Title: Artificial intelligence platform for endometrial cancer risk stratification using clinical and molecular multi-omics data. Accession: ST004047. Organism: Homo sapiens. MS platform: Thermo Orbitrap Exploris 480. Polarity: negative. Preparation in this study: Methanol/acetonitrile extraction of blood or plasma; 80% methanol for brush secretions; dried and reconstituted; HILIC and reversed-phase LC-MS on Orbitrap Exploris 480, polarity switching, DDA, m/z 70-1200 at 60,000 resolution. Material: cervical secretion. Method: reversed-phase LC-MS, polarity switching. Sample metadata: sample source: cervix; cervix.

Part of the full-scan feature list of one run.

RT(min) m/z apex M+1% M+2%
0.97 273.827 2.0e6 - -
0.97 275.824 1.7e6 - -
0.97 170.944 1.4e6 - -
0.97 152.978 1.3e6 - -
0.97 384.935 7.8e5 - -
0.97 69.999 6.3e5 - -
0.97 277.821 5.7e5 - -
0.97 197.798 4.7e5 - -
0.97 322.044 4.6e5 - -
0.97 74.962 4.2e5 - -
0.97 236.866 4.1e5 - -
0.97 153.998 3.9e5 - -
0.97 260.787 3.4e5 - -
0.97 254.775 3.1e5 - -
0.97 195.802 3.0e5 - -
0.98 116.972 2.2e6 - -
0.98 116.928 1.9e6 - -
0.98 224.999 1.3e6 - -
0.98 182.947 6.5e5 - -
0.98 184.944 5.6e5 - -
0.98 252.778 5.5e5 - -
0.98 232.010 4.7e5 - -
0.98 173.104 4.7e5 - -
1.00 287.747 1.2e6 - -
1.00 152.937 4.3e5 - -
1.00 224.966 3.4e5 - -
1.00 297.918 3.1e5 - -
1.01 290.020 9.2e5 - -
1.01 312.002 7.4e5 - -
1.01 338.066 6.4e5 - -
1.01 154.934 3.7e5 - -
1.01 146.970 3.4e5 - -
1.02 289.743 1.3e6 - -
1.02 118.969 8.4e5 - -
1.02 220.814 8.4e5 - -
1.02 365.135 3.2e5 - -
1.03 218.817 1.0e6 - -
1.03 291.741 4.1e5 - -
1.03 170.911 3.6e5 - -
1.04 116.972 2.0e6 - -
